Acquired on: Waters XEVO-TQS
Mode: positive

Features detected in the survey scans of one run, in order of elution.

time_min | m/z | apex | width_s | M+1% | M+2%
2.09 | 157.125 | 2.8e6 | 10 | - | -
2.09 | 142.523 | 2.7e6 | 9 | - | -
2.09 | 177.489 | 2.6e6 | 9 | - | -
2.09 | 97.566 | 1.8e6 | 8 | - | -
2.11 | 132.725 | 3.1e6 | 19 | - | -
2.11 | 143.676 | 2.9e6 | 16 | - | -
2.11 | 97.630 | 2.6e6 | 15 | - | -
2.11 | 132.277 | 2.2e6 | 17 | - | -
2.12 | 96.925 | 2.9e6 | 6 | - | -
2.12 | 134.070 | 2.8e6 | 17 | - | -
2.12 | 74.766 | 2.6e6 | 4 | - | -
2.12 | 130.868 | 2.4e6 | 6 | - | -
2.12 | 131.060 | 2.3e6 | 15 | - | -
2.12 | 156.740 | 2.3e6 | 7 | - | -
2.12 | 85.974 | 1.9e6 | 6 | - | -
2.14 | 181.459 | 2.5e6 | 6 | - | -
2.14 | 159.878 | 1.9e6 | 12 | - | -
2.16 | 113.064 | 2.7e6 | 19 | - | -
2.16 | 218.985 | 2.5e6 | 6 | - | -
2.16 | 157.317 | 1.9e6 | 7 | - | -
2.17 | 143.740 | 3.3e6 | 25 | - | -
2.17 | 138.873 | 2.6e6 | 21 | - | -
2.17 | 162.056 | 2.4e6 | 17 | - | -
2.17 | 166.923 | 2.3e6 | 5 | - | -
2.17 | 131.188 | 1.7e6 | 17 | - | -
2.19 | 140.666 | 3.9e6 | 26 | - | -
2.19 | 198.686 | 3.5e6 | 20 | - | -
2.19 | 139.129 | 3.2e6 | 9 | - | -
2.19 | 116.202 | 3.1e6 | 14 | - | -
2.19 | 84.693 | 3.0e6 | 10 | - | -
2.19 | 88.151 | 3.0e6 | 26 | - | -
2.19 | 120.941 | 2.6e6 | 11 | - | -
2.19 | 55.745 | 2.4e6 | 8 | - | -
2.19 | 133.878 | 2.4e6 | 19 | - | -
2.19 | 99.807 | 2.0e6 | 7 | - | -
2.19 | 165.578 | 1.9e6 | 13 | - | -
2.19 | 106.276 | 1.8e6 | 7 | - | -
2.21 | 110.567 | 4.2e6 | 25 | - | -
2.21 | 87.831 | 2.7e6 | 20 | - | -
2.21 | 162.248 | 2.7e6 | 11 | - | -
2.21 | 100.064 | 2.6e6 | 6 | - | -
2.21 | 218.729 | 2.3e6 | 18 | - | -
2.21 | 106.148 | 2.2e6 | 5 | - | -
2.22 | 130.099 | 3.2e6 | 21 | - | -
2.22 | 143.292 | 3.1e6 | 55 | - | -
2.22 | 84.757 | 3.0e6 | 7 | - | -
2.22 | 198.622 | 2.6e6 | 9 | - | -
2.22 | 200.415 | 2.2e6 | 12 | - | -
2.22 | 99.935 | 2.0e6 | 10 | - | -
2.22 | 139.193 | 2.0e6 | 17 | - | -
2.24 | 159.814 | 3.4e6 | 13 | - | -
2.24 | 56.065 | 2.9e6 | 25 | - | -
2.24 | 87.639 | 2.5e6 | 34 | - | -
2.24 | 180.435 | 2.1e6 | 11 | - | -
2.24 | 133.045 | 2.0e6 | 9 | - | -
2.26 | 129.971 | 2.4e6 | 8 | - | -
2.26 | 165.962 | 2.2e6 | 18 | - | -
2.27 | 140.602 | 3.8e6 | 37 | - | -
2.27 | 113.192 | 3.3e6 | 21 | - | -
2.27 | 99.359 | 3.3e6 | 20 | - | -
2.27 | 73.485 | 3.1e6 | 9 | - | -
2.27 | 131.829 | 2.8e6 | 14 | - | -
2.27 | 116.266 | 2.7e6 | 31 | - | -
2.27 | 112.808 | 2.4e6 | 9 | - | -
2.27 | 97.182 | 2.3e6 | 11 | - | -
2.27 | 161.992 | 2.2e6 | 15 | - | -
2.29 | 219.177 | 2.9e6 | 23 | - | -
2.29 | 156.676 | 2.6e6 | 34 | - | -
2.29 | 130.740 | 2.3e6 | 5 | - | -
2.29 | 129.587 | 2.2e6 | 11 | - | -
2.29 | 60.484 | 2.1e6 | 9 | - | -
2.29 | 161.799 | 2.0e6 | 17 | - | -
2.29 | 86.166 | 1.9e6 | 9 | - | -
2.29 | 143.548 | 1.7e6 | 11 | - | -
2.31 | 116.394 | 2.3e6 | 25 | - | -
2.31 | 170.829 | 2.3e6 | 16 | - | -
2.31 | 143.356 | 2.2e6 | 6 | - | -
2.31 | 178.898 | 2.2e6 | 16 | - | -
2.31 | 171.277 | 2.1e6 | 9 | - | -
2.31 | 138.681 | 1.9e6 | 5 | - | -
2.32 | 60.612 | 4.0e6 | 156 | - | -
2.32 | 183.509 | 3.2e6 | 52 | - | -
2.32 | 162.248 | 2.5e6 | 4 | - | -
2.32 | 97.053 | 2.4e6 | 30 | - | -
2.32 | 125.873 | 2.2e6 | 8 | - | -
2.32 | 167.051 | 2.2e6 | 6 | - | -
2.32 | 74.830 | 2.1e6 | 13 | - | -
2.32 | 74.766 | 1.9e6 | 7 | - | -
2.34 | 98.398 | 4.0e6 | 133 | - | -
2.34 | 219.049 | 3.5e6 | 9 | - | -
2.34 | 85.077 | 3.2e6 | 74 | - | -
2.34 | 143.868 | 2.8e6 | 39 | - | -
2.34 | 55.937 | 2.7e6 | 12 | - | -
2.34 | 144.188 | 2.6e6 | 14 | - | -
2.34 | 156.612 | 2.3e6 | 8 | - | -
2.34 | 100.192 | 2.3e6 | 10 | - | -
2.36 | 144.573 | 3.0e6 | 32 | - | -
2.36 | 128.370 | 2.9e6 | 79 | - | -
2.36 | 156.996 | 2.6e6 | 52 | - | -
2.36 | 182.804 | 2.2e6 | 12 | - | -
